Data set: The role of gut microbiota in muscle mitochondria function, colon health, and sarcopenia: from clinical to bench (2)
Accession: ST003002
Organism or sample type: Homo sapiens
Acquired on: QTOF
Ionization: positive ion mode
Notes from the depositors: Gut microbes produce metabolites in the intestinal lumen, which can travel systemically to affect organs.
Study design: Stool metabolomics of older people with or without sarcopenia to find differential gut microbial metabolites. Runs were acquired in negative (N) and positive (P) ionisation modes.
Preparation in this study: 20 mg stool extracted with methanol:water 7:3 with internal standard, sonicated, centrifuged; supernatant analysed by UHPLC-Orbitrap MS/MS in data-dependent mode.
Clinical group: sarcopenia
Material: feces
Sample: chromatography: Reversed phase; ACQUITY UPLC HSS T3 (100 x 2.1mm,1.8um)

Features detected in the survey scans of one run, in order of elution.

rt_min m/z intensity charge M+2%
6.22 389.122 4.3e2 - -
6.22 287.133 3.7e2 - -
6.23 335.219 1.1e3 - -
6.25 461.252 6.5e2 - -
6.25 322.141 4.8e2 - -
6.26 483.235 3.5e2 - -
6.27 323.183 1.1e3 - -
6.27 395.146 7.1e2 - -
6.27 353.136 3.5e2 - -
6.29 362.305 7.4e2 - -
6.31 425.166 4.0e2 - -
6.32 423.169 1.2e3 - -
6.32 424.305 4.4e2 - -
6.37 256.263 4.4e2 - -
6.39 347.183 4.2e2 - -
6.40 240.987 3.3e2 - -
6.41 229.138 3.3e2 - -
6.42 80.948 2.4e2 - -
6.42 406.352 1.2e3 - -
6.42 187.064 3.6e2 - -
6.43 157.974 3.3e2 - -
6.43 249.146 3.3e2 - -
6.45 348.325 7.7e2 - -
6.46 290.269 4.5e2 - -
6.46 227.164 3.4e2 - -
6.47 209.154 3.4e2 - -
6.47 279.157 2.8e2 - -
6.48 241.180 5.8e2 - -
6.48 419.133 4.6e2 - -
6.48 281.173 4.4e2 - -
6.48 293.172 3.4e2 - -
6.48 255.194 2.8e2 - -
6.48 383.204 2.4e2 - -
6.49 591.315 4.7e2 - -
6.49 291.194 2.6e2 - -
6.50 589.300 6.2e2 - -
6.52 229.141 4.0e2 - -
6.52 99.980 3.1e2 - -
6.54 267.157 2.8e2 - -
6.55 325.199 3.5e2 - -
6.57 263.162 6.8e2 - -
6.57 88.048 3.6e2 - -
6.57 342.227 3.2e2 - -
6.57 239.163 2.5e2 - -
6.58 283.190 3.5e2 - -
6.61 229.140 4.4e2 - -
6.62 95.085 8.9e2 - -
6.62 109.101 4.8e2 - -
6.63 266.151 5.7e2 - -
6.63 80.948 2.8e2 - -
6.63 83.085 2.7e2 - -
6.64 211.169 8.0e2 - -
6.64 193.159 7.8e2 - -
6.64 175.148 7.5e2 - -
6.64 277.178 2.8e2 - -
6.65 279.093 5.1e2 - -
6.66 81.070 5.4e2 - -
6.66 318.228 3.3e2 - -
6.66 272.259 3.8e2 - -
6.67 157.974 3.4e2 - -
6.68 334.207 2.8e2 - -
6.69 158.154 7.7e2 - -
6.69 339.042 3.3e2 - -
6.70 293.173 3.0e2 - -
6.71 274.179 5.5e2 - -
6.72 328.248 1.1e3 - -
6.72 223.169 5.8e2 - -
6.72 227.164 3.5e2 - -
6.73 362.326 3.9e2 - -
6.73 299.139 3.5e2 - -
6.74 107.070 4.0e2 - -
6.75 256.264 4.8e2 - -
6.75 99.980 2.9e2 - -
6.76 559.192 5.9e2 - -
6.78 333.203 1.2e3 - -
6.78 261.101 3.5e2 - -
6.79 443.242 1.1e3 - -
6.80 316.285 6.9e2 - -
6.80 239.163 2.6e2 - -
6.81 157.974 3.1e2 - -
6.81 367.206 2.8e2 - -
6.82 240.987 3.4e2 - -
6.85 272.294 4.2e2 - -
6.87 225.148 3.2e2 - -
6.88 699.282 8.3e2 1 -
6.88 97.065 4.9e2 - -
6.89 424.305 6.5e2 - -
6.89 431.277 3.6e2 - -
6.91 359.183 1.0e3 - -
6.91 277.179 7.8e2 - -
6.91 316.285 5.8e2 - -
6.91 296.230 3.6e2 - -
6.91 295.189 3.5e2 - -
6.92 655.275 1.2e3 1 -
6.92 335.183 4.6e2 - -
6.94 274.179 4.0e2 - -
6.96 255.195 4.9e2 - -
6.96 80.948 3.6e2 - -
6.98 157.974 3.8e2 - -
7.01 221.153 2.8e2 - -
